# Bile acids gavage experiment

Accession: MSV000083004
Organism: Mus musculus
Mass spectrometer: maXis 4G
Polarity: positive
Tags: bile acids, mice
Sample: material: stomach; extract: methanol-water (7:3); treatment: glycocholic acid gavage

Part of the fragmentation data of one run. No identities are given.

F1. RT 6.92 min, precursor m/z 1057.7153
  1057.716 : 118
  1055.712 : 103
  1054.705 : 81
  571.359 : 141
  570.357 : 231
  550.379 : 123
  549.372 : 268
  548.367 : 999
  544.329 : 180
  511.357 : 135
  510.356 : 397
  508.368 : 185
  506.360 : 266
  481.355 : 94
  480.345 : 348
  464.313 : 156
  184.075 : 101
  104.108 : 185

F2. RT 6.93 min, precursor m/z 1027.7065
  1027.695 : 267
  1024.687 : 91
  570.357 : 112
  550.374 : 67
  549.377 : 314
  548.370 : 999
  545.329 : 74
  544.332 : 262
  522.352 : 471
  508.368 : 80
  506.362 : 133
  504.348 : 112
  502.324 : 192
  482.358 : 136
  481.352 : 238
  480.342 : 876
  184.074 : 72
  104.107 : 284

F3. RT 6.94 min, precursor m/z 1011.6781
  572.365 : 63
  571.366 : 82
  570.358 : 181
  550.374 : 71
  549.375 : 349
  548.371 : 999
  544.338 : 111
  532.339 : 269
  530.358 : 132
  528.340 : 144
  522.358 : 109
  504.343 : 97
  503.322 : 62
  502.326 : 338
  480.341 : 147
  438.299 : 103
  184.071 : 152
  104.108 : 131

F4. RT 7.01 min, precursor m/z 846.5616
  808.002 : 47
  545.344 : 112
  544.328 : 131
  528.331 : 44
  526.292 : 45
  504.338 : 324
  503.329 : 204
  502.322 : 999
  485.267 : 68
  483.190 : 45
  480.336 : 47
  445.268 : 54
  444.255 : 81
  443.251 : 330
  341.294 : 51
  152.061 : 59
  105.114 : 44
  104.108 : 206

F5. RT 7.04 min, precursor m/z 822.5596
  532.331 : 28
  505.359 : 30
  505.304 : 24
  504.331 : 113
  503.326 : 192
  502.325 : 999
  461.266 : 27
  445.261 : 50
  444.255 : 53
  443.249 : 263
  341.306 : 29
  184.072 : 63
  104.108 : 196

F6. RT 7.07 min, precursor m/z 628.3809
  545.341 : 138
  544.338 : 314
  306.074 : 51
  276.062 : 296
  250.047 : 66
  221.036 : 48
  220.036 : 460
  206.102 : 143
  202.027 : 64
  189.095 : 89
  188.090 : 999
  170.080 : 162
  152.071 : 444
  140.071 : 253
  134.061 : 96
  123.063 : 106
  122.060 : 563
  106.066 : 118

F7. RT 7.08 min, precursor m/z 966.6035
  547.365 : 186
  546.356 : 137
  483.364 : 80
  483.328 : 74
  482.353 : 186
  482.317 : 202
  481.341 : 206
  480.341 : 540
  467.270 : 104
  449.264 : 158
  343.311 : 112
  342.304 : 147
  341.301 : 788
  313.274 : 999
  310.267 : 71
  247.056 : 78
  184.072 : 230
  98.988 : 68

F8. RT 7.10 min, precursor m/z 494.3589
  494.362 : 147
  313.267 : 29
  241.102 : 22
  240.097 : 149
  185.075 : 63
  184.073 : 999
  181.026 : 179
  124.999 : 210
  105.110 : 23
  104.108 : 423
  86.099 : 70

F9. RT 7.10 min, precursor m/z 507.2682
  507.271 : 302
  492.347 : 55
  447.269 : 56
  433.236 : 55
  415.213 : 71
  341.296 : 66
  337.273 : 91
  314.275 : 106
  313.270 : 456
  269.038 : 77
  195.001 : 999
  184.074 : 886
  176.990 : 281
  124.998 : 78
  123.118 : 70
  120.967 : 112
  104.107 : 224
  86.099 : 47

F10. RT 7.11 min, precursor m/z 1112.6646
  630.387 : 119
  629.388 : 262
  628.379 : 999
  611.374 : 86
  610.366 : 186
  593.369 : 82
  592.353 : 270
  563.213 : 48
  547.352 : 64
  546.348 : 353
  545.349 : 118
  544.339 : 326
  524.371 : 221
  518.321 : 42
  487.274 : 62
  206.098 : 101
  188.088 : 116
  184.074 : 182

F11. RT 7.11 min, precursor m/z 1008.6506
  546.351 : 68
  529.246 : 26
  526.369 : 56
  525.372 : 380
  524.369 : 999
  524.308 : 54
  522.358 : 22
  482.367 : 24
  185.076 : 61
  184.072 : 994

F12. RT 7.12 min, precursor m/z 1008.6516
  546.352 : 60
  529.245 : 59
  527.292 : 20
  526.379 : 35
  526.291 : 22
  525.372 : 277
  524.368 : 999
  524.286 : 25
  522.353 : 21
  506.356 : 27
  482.321 : 41
  185.076 : 53
  184.072 : 725

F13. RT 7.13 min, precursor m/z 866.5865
  570.341 : 67
  548.356 : 131
  547.352 : 386
  546.351 : 999
  546.262 : 38
  544.337 : 37
  526.240 : 31
  518.314 : 31
  516.344 : 43
  489.286 : 35
  488.278 : 51
  487.281 : 271
  445.254 : 29
  341.299 : 87
  184.074 : 50
  146.981 : 113
  104.108 : 69
  86.101 : 45

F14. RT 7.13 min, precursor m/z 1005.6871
  546.353 : 47
  527.283 : 21
  526.373 : 43
  526.284 : 64
  525.373 : 285
  524.367 : 999
  522.356 : 25
  506.350 : 23
  483.323 : 21
  482.317 : 46
  464.316 : 22
  341.307 : 49
  185.075 : 46
  184.073 : 839

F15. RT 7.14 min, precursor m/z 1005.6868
  546.348 : 24
  527.289 : 41
  526.379 : 23
  526.285 : 135
  525.371 : 287
  524.369 : 999
  523.370 : 20
  522.351 : 37
  506.359 : 29
  504.305 : 30
  483.321 : 20
  482.326 : 98
  464.312 : 33
  341.300 : 49
  184.073 : 635
  104.108 : 27

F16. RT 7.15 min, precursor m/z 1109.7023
  631.406 : 38
  630.399 : 108
  629.386 : 267
  628.378 : 999
  611.370 : 99
  610.368 : 217
  593.362 : 144
  592.357 : 198
  574.337 : 71
  547.356 : 36
  546.349 : 47
  545.355 : 97
  544.339 : 381
  483.328 : 36
  482.320 : 82
  466.327 : 116
  188.093 : 36
  152.071 : 40

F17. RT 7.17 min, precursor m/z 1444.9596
  1444.973 : 36
  966.643 : 35
  965.649 : 122
  964.646 : 510
  963.642 : 999
  524.354 : 25
  484.324 : 30
  483.327 : 154
  482.323 : 605
  480.348 : 47

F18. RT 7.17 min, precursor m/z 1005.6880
  546.353 : 34
  526.377 : 58
  526.288 : 120
  525.372 : 284
  524.368 : 999
  522.353 : 32
  506.357 : 24
  504.307 : 43
  483.328 : 29
  482.325 : 132
  464.306 : 23
  342.309 : 21
  341.303 : 56
  185.075 : 47
  184.072 : 728
  104.105 : 23

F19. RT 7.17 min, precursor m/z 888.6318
  547.351 : 34
  546.348 : 55
  484.332 : 60
  483.326 : 256
  482.322 : 999
  465.316 : 59
  464.312 : 259
  421.276 : 68
  342.306 : 146
  341.303 : 537
  310.310 : 20
  216.060 : 66
  184.075 : 37

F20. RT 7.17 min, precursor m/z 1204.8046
  964.655 : 139
  963.637 : 317
  963.530 : 50
  722.336 : 50
  592.348 : 51
  574.386 : 44
  525.372 : 53
  524.373 : 105
  484.342 : 65
  483.325 : 297
  483.273 : 50
  482.327 : 999
  464.308 : 80
  293.207 : 49

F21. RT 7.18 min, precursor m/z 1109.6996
  630.387 : 123
  629.381 : 430
  628.381 : 999
  611.379 : 91
  610.370 : 302
  593.368 : 137
  592.356 : 317
  575.359 : 45
  574.355 : 80
  546.349 : 64
  545.341 : 157
  544.339 : 427
  482.356 : 41
  482.313 : 60
  466.326 : 59
  206.099 : 50
  188.089 : 60
  152.068 : 40

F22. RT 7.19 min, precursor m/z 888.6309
  547.361 : 48
  546.345 : 157
  526.277 : 48
  487.274 : 95
  483.329 : 230
  482.322 : 999
  480.340 : 42
  465.308 : 53
  464.314 : 325
  421.270 : 81
  342.301 : 194
  341.302 : 569
  313.261 : 58
  310.312 : 67
  216.067 : 63
  184.071 : 45
  124.016 : 46
  104.108 : 62

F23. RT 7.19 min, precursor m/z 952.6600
  548.356 : 36
  547.356 : 235
  546.350 : 999
  546.248 : 22
  544.335 : 23
  504.308 : 20
  488.274 : 42
  487.274 : 115
  482.319 : 22
  104.106 : 53

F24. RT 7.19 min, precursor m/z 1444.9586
  1388.421 : 45
  997.619 : 30
  966.641 : 48
  964.638 : 71
  963.644 : 274
  652.299 : 36
  547.347 : 65
  546.356 : 93
  525.366 : 66
  524.380 : 133
  484.333 : 63
  483.320 : 248
  482.321 : 999
  480.357 : 36

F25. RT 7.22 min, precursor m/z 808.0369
  548.354 : 76
  547.352 : 268
  546.349 : 999
  524.370 : 34
  487.274 : 47
  184.070 : 26
  104.108 : 166

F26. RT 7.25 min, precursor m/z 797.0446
  548.349 : 45
  547.351 : 294
  546.350 : 999
  526.376 : 41
  525.372 : 277
  524.368 : 921
  488.281 : 31
  487.273 : 84
  184.073 : 114
  104.108 : 205

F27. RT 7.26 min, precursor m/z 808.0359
  549.362 : 22
  548.366 : 77
  547.351 : 324
  546.352 : 999
  525.383 : 23
  524.363 : 57
  487.278 : 91
  184.073 : 109
  104.108 : 166

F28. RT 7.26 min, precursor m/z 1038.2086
  1028.673 : 33
  1027.668 : 90
  982.614 : 36
  548.363 : 70
  548.323 : 38
  547.364 : 268
  546.352 : 999
  527.317 : 37
  526.391 : 57
  526.306 : 38
  525.371 : 324
  524.368 : 876
  524.291 : 32
  512.289 : 36
  482.323 : 75
  207.200 : 43

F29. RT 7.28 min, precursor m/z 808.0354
  548.354 : 80
  547.352 : 308
  547.294 : 21
  546.351 : 999
  525.365 : 29
  524.372 : 75
  488.289 : 40
  487.283 : 71
  184.074 : 147
  105.110 : 23
  104.108 : 91

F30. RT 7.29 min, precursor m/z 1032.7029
  550.385 : 22
  548.355 : 61
  547.352 : 207
  546.346 : 351
  526.380 : 34
  525.373 : 304
  524.370 : 999
  508.337 : 54
  506.359 : 26
  504.307 : 22
  487.282 : 34
  341.306 : 23
  184.072 : 87
  104.106 : 86

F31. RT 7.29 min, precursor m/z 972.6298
  623.297 : 21
  547.344 : 27
  546.342 : 174
  526.352 : 63
  525.371 : 302
  524.367 : 999
  524.274 : 22
  508.344 : 38
  507.352 : 23
  505.317 : 24
  468.348 : 20
  466.338 : 29
  342.307 : 32
  341.304 : 65
  184.073 : 166
  104.106 : 95

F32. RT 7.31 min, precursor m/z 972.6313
  547.354 : 57
  546.350 : 110
  526.369 : 43
  526.311 : 20
  525.374 : 262
  524.368 : 999
  524.306 : 46
  506.354 : 31
  504.299 : 26
  487.289 : 22
  341.297 : 41
  184.073 : 99
  104.108 : 110

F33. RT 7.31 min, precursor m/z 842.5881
  548.355 : 45
  547.360 : 248
  546.348 : 999
  525.388 : 48
  525.361 : 30
  524.368 : 42
  504.330 : 31
  490.321 : 33
  489.288 : 62
  488.279 : 106
  487.279 : 380
  487.205 : 29
  248.139 : 30
  184.072 : 106
  184.053 : 33
  179.100 : 34
  179.001 : 29
  104.107 : 217

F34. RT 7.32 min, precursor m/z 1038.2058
  572.371 : 77
  551.382 : 127
  550.376 : 84
  548.366 : 75
  547.351 : 236
  546.352 : 774
  527.380 : 52
  526.374 : 209
  526.319 : 150
  525.370 : 373
  524.367 : 999
  524.213 : 52
  512.295 : 59
  509.275 : 57
  353.282 : 58
  184.067 : 47
  104.106 : 138

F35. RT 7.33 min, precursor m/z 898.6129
  548.356 : 54
  547.354 : 251
  546.351 : 999
  488.280 : 42
  487.276 : 166
  104.108 : 135

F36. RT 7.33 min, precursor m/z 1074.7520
  1074.752 : 170
  572.368 : 47
  552.390 : 43
  551.390 : 330
  550.384 : 999
  548.353 : 30
  548.295 : 51
  547.351 : 111
  546.350 : 419
  532.377 : 33
  526.376 : 23
  525.370 : 124
  524.367 : 597
  506.361 : 28
  488.284 : 27
  487.274 : 41
  184.073 : 92
  104.107 : 111

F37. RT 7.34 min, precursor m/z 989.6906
  546.351 : 27
  526.374 : 42
  525.372 : 273
  524.369 : 999
  467.327 : 22
  466.327 : 155
  184.072 : 52
  104.108 : 32

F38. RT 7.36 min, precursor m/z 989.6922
  526.377 : 52
  526.313 : 35
  525.371 : 299
  524.368 : 999
  506.357 : 21
  467.331 : 66
  466.328 : 299
  341.302 : 29
  184.072 : 62
  104.107 : 32

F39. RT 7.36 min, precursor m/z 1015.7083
  572.366 : 25
  552.391 : 38
  551.386 : 269
  550.384 : 999
  548.294 : 77
  547.353 : 56
  546.349 : 113
  532.376 : 21
  184.072 : 50
  104.108 : 51

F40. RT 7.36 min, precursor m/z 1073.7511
  1073.750 : 242
  1070.728 : 46
  627.466 : 81
  573.362 : 38
  552.394 : 75
  551.392 : 189
  550.383 : 999
  550.240 : 36
  548.337 : 39
  548.290 : 54
  547.357 : 258
  546.346 : 344
  525.371 : 136
  524.368 : 477
  506.354 : 42
  466.327 : 48
  184.073 : 150
  104.106 : 117

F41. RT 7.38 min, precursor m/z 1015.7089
  570.268 : 32
  552.381 : 49
  551.390 : 291
  550.388 : 999
  550.300 : 47
  549.300 : 136
  548.292 : 479
  547.353 : 205
  546.351 : 315
  546.299 : 26
  532.376 : 50
  524.368 : 56
  489.313 : 36
  488.307 : 115
  466.328 : 30
  184.076 : 63
  105.111 : 27
  104.109 : 122

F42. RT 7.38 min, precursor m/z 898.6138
  573.363 : 36
  572.373 : 26
  548.364 : 40
  548.297 : 39
  547.355 : 305
  546.352 : 999
  488.282 : 37
  487.278 : 157
  466.318 : 23
  104.108 : 219

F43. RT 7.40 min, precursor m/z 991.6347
  546.353 : 23
  527.314 : 32
  526.369 : 30
  526.310 : 80
  525.373 : 142
  524.368 : 600
  508.296 : 36
  468.334 : 63
  467.328 : 195
  466.326 : 999
  448.317 : 38
  423.284 : 24
  421.266 : 30
  341.302 : 106
  312.327 : 23
  294.313 : 29
  184.071 : 38
  104.109 : 54

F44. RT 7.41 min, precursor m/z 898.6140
  549.355 : 22
  549.300 : 159
  548.365 : 41
  548.294 : 659
  547.354 : 271
  546.352 : 999
  526.321 : 29
  488.288 : 60
  487.277 : 200
  462.267 : 40
  461.264 : 44
  421.265 : 45
  342.305 : 23
  341.302 : 83
  207.997 : 53
  104.108 : 124
  104.090 : 23

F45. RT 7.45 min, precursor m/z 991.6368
  527.320 : 26
  526.316 : 98
  525.371 : 56
  524.370 : 136
  508.380 : 25
  508.301 : 28
  468.338 : 39
  467.333 : 267
  466.328 : 999
  448.314 : 51
  421.270 : 49
  342.308 : 20
  341.305 : 79
  312.321 : 26
  294.316 : 25
  155.010 : 28
  142.022 : 23

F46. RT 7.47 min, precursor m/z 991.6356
  527.318 : 31
  526.369 : 28
  526.315 : 137
  525.371 : 45
  524.367 : 194
  508.296 : 76
  468.337 : 49
  467.328 : 273
  466.327 : 999
  448.314 : 38
  423.286 : 29
  421.272 : 36
  342.306 : 27
  341.303 : 88
  312.323 : 69
  294.315 : 40
  184.075 : 34
  106.049 : 42

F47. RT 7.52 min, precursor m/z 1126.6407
  528.324 : 69
  527.315 : 299
  526.313 : 999
  524.381 : 39
  510.306 : 28
  509.319 : 34
  508.303 : 372
  461.271 : 25
  422.278 : 26
  421.269 : 179
  343.314 : 26
  342.302 : 160
  341.303 : 539
  341.230 : 32
  260.049 : 25
  242.048 : 36
  214.046 : 26
  106.050 : 109

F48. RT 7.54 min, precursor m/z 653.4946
  398.693 : 28
  352.255 : 125
  352.214 : 29
  351.248 : 762
  327.237 : 31
  326.231 : 132
  325.231 : 999
  324.269 : 23
  323.250 : 100
  322.243 : 36
  321.237 : 38
  277.143 : 21
  195.094 : 22
  151.114 : 20
  109.101 : 21

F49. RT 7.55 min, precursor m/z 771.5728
  628.543 : 26
  462.326 : 51
  461.323 : 118
  445.322 : 33
  444.312 : 371
  443.309 : 999
  375.238 : 26
  352.247 : 22
  351.245 : 125
  184.072 : 115
  182.079 : 33
  109.101 : 25

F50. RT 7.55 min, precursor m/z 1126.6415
  583.314 : 30
  548.282 : 26
  528.320 : 42
  527.317 : 291
  526.310 : 999
  525.365 : 29
  524.362 : 118
  509.302 : 40
  508.301 : 247
  421.269 : 130
  375.248 : 34
  354.299 : 38
  351.251 : 29
  342.304 : 127
  341.300 : 371
  260.047 : 37
  184.073 : 27
  106.049 : 94

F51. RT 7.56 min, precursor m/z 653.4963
  491.710 : 41
  471.266 : 40
  450.243 : 42
  415.233 : 40
  352.250 : 125
  351.249 : 999
  335.180 : 51
  326.235 : 286
  325.232 : 708
  325.157 : 55
  325.126 : 80
  323.160 : 49
  301.142 : 74
  242.052 : 44
  188.081 : 39
  179.072 : 43
  161.057 : 45
  123.037 : 49

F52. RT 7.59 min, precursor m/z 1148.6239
  624.328 : 114
  623.313 : 463
  582.239 : 38
  552.332 : 91
  551.381 : 44
  550.378 : 104
  550.301 : 79
  549.301 : 278
  548.290 : 999
  547.354 : 100
  546.353 : 147
  546.278 : 78
  375.250 : 64
  367.323 : 39
  264.988 : 50

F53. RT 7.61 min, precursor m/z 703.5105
  377.254 : 28
  376.251 : 218
  375.249 : 999
  352.254 : 45
  351.248 : 212
  185.079 : 23
  184.072 : 389

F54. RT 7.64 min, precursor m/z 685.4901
  387.183 : 193
  386.191 : 144
  385.186 : 415
  382.181 : 40
  357.226 : 80
  355.257 : 52
  354.255 : 347
  353.254 : 947
  352.252 : 999
  351.248 : 538
  329.265 : 107
  312.256 : 65
  311.257 : 181
  245.027 : 38
  238.224 : 88
  237.220 : 440
  219.208 : 116
  135.114 : 38

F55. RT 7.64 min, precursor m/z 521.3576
  506.354 : 47
  388.177 : 50
  387.179 : 95
  385.185 : 242
  341.299 : 132
  339.284 : 45
  311.258 : 120
  259.045 : 78
  247.022 : 41
  238.227 : 54
  237.220 : 193
  233.003 : 42
  219.210 : 57
  219.023 : 36
  195.065 : 61
  184.073 : 999
  107.086 : 46
  104.108 : 265

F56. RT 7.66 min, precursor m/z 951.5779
  625.317 : 57
  624.320 : 332
  623.315 : 999
  605.306 : 24
  583.250 : 21
  582.233 : 41
  549.309 : 22
  548.298 : 157
  526.315 : 42
  444.257 : 32
  443.262 : 53
  421.272 : 23
  342.114 : 20
  341.299 : 58
  283.022 : 32
  265.008 : 32
  226.948 : 40
  203.057 : 29

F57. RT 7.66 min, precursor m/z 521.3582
  388.194 : 48
  387.180 : 76
  385.188 : 135
  385.147 : 54
  341.302 : 133
  311.256 : 50
  258.102 : 39
  245.034 : 65
  237.225 : 55
  219.206 : 35
  206.018 : 39
  195.090 : 37
  184.073 : 999
  155.008 : 65
  135.122 : 62
  109.107 : 68
  107.091 : 40
  104.108 : 285

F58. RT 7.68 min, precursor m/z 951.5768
  625.312 : 52
  624.318 : 346
  623.314 : 999
  623.237 : 66
  605.300 : 30
  549.289 : 73
  548.293 : 157
  526.316 : 43
  444.248 : 32
  443.250 : 133
  351.252 : 40
  343.320 : 43
  342.305 : 63
  341.306 : 94
  341.252 : 35
  283.019 : 93
  265.005 : 38
  238.222 : 34

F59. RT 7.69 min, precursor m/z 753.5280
  427.267 : 36
  426.268 : 270
  425.264 : 999
  351.252 : 41
  184.072 : 265

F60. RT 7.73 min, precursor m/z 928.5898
  549.290 : 30
  548.291 : 36
  527.316 : 146
  526.313 : 605
  509.302 : 77
  508.301 : 248
  422.269 : 94
  421.268 : 328
  354.297 : 76
  343.312 : 33
  342.306 : 351
  341.303 : 999
  267.270 : 36
  260.050 : 105
  173.018 : 29
  155.009 : 55
  106.051 : 117
  88.042 : 59

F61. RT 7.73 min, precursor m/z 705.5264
  379.269 : 31
  378.267 : 236
  377.264 : 999
  375.247 : 35
  353.253 : 26
  352.252 : 161
  351.248 : 650
  185.079 : 23
  184.072 : 257

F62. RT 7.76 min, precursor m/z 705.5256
  379.275 : 38
  378.269 : 238
  377.264 : 999
  352.254 : 140
  351.249 : 649
  184.072 : 236

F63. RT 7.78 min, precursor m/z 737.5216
  413.199 : 52
  411.205 : 198
  387.263 : 38
  385.199 : 42
  384.743 : 43
  384.240 : 161
  383.744 : 185
  383.239 : 234
  381.241 : 54
  380.272 : 354
  379.270 : 833
  378.267 : 999
  377.264 : 418
  337.272 : 105
  263.235 : 244
  252.123 : 48
  245.222 : 85
  184.073 : 163

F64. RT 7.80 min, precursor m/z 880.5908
  527.314 : 131
  526.310 : 353
  509.306 : 65
  508.304 : 178
  422.278 : 98
  421.270 : 333
  401.265 : 44
  354.301 : 118
  343.312 : 40
  342.307 : 350
  341.304 : 999
  305.982 : 26
  261.059 : 29
  260.054 : 90
  184.069 : 35
  155.011 : 192
  106.051 : 103
  88.041 : 87

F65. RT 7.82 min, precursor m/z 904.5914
  550.297 : 43
  549.294 : 230
  548.298 : 610
  527.314 : 97
  526.312 : 294
  509.317 : 54
  508.299 : 195
  461.264 : 134
  422.267 : 45
  421.270 : 215
  374.256 : 99
  354.296 : 84
  342.305 : 267
  341.303 : 999
  260.048 : 88
  207.998 : 51
  155.010 : 45
  106.050 : 143

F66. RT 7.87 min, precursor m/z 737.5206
  415.201 : 37
  414.204 : 37
  413.200 : 103
  412.206 : 76
  411.200 : 312
  409.189 : 37
  383.749 : 33
  383.243 : 84
  381.274 : 33
  380.272 : 320
  379.270 : 919
  378.267 : 999
  377.264 : 628
  337.271 : 150
  264.239 : 107
  263.235 : 364
  245.224 : 123
  184.073 : 133

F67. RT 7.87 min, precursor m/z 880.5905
  527.308 : 90
  526.311 : 373
  509.304 : 43
  508.302 : 201
  422.271 : 88
  421.269 : 310
  354.296 : 59
  343.312 : 44
  342.306 : 225
  341.303 : 999
  260.050 : 77
  155.010 : 54
  106.051 : 109

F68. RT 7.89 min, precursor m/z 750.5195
  748.588 : 117
  747.576 : 93
  733.495 : 95
  606.560 : 126
  435.196 : 83
  413.197 : 87
  411.191 : 95
  401.266 : 999
  401.230 : 142
  397.267 : 105
  397.179 : 239
  395.254 : 113
  377.262 : 329
  361.275 : 96
  337.270 : 117
  263.230 : 254
  245.228 : 78
  184.071 : 248

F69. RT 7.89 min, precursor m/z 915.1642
  561.377 : 231
  560.873 : 166
  560.390 : 158
  413.198 : 438
  412.211 : 172
  411.203 : 719
  408.194 : 114
  384.741 : 199
  384.239 : 381
  383.746 : 547
  383.244 : 999
  355.282 : 258
  338.278 : 141
  337.271 : 355
  264.238 : 178
  263.235 : 782
  245.225 : 190
  163.147 : 108

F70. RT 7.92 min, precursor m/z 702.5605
  554.318 : 21
  403.177 : 28
  378.256 : 42
  377.267 : 198
  351.246 : 47
  349.300 : 56
  348.284 : 102
  348.194 : 47
  347.190 : 169
  345.269 : 21
  344.273 : 22
  245.223 : 25
  184.072 : 999

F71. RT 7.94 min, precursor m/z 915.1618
  562.307 : 164
  561.886 : 187
  561.379 : 206
  560.885 : 153
  560.382 : 194
  414.203 : 154
  413.207 : 154
  412.201 : 258
  411.199 : 692
  384.744 : 199
  384.243 : 560
  383.746 : 566
  383.240 : 795
  355.276 : 216
  337.279 : 212
  264.239 : 179
  263.236 : 999
  245.223 : 220

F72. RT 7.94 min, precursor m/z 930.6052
  575.383 : 297
  574.385 : 841
  527.316 : 150
  526.316 : 466
  515.308 : 186
  509.303 : 75
  508.304 : 223
  421.265 : 316
  354.301 : 93
  342.303 : 251
  341.304 : 999
  263.236 : 98
  260.053 : 124
  242.043 : 82
  155.007 : 81
  106.052 : 99
  104.108 : 163
  88.040 : 87

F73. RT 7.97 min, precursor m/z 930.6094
  575.388 : 318
  574.381 : 999
  574.322 : 48
  526.304 : 77
  515.310 : 194
  509.300 : 43
  508.303 : 142
  422.267 : 63
  421.269 : 186
  411.203 : 65
  396.734 : 44
  383.247 : 43
  342.311 : 113
  341.301 : 290
  186.021 : 49
  173.016 : 47
  133.091 : 44
  104.108 : 138

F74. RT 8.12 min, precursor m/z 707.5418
  379.269 : 56
  378.268 : 241
  377.263 : 999
  353.260 : 35
  185.071 : 31
  184.073 : 139
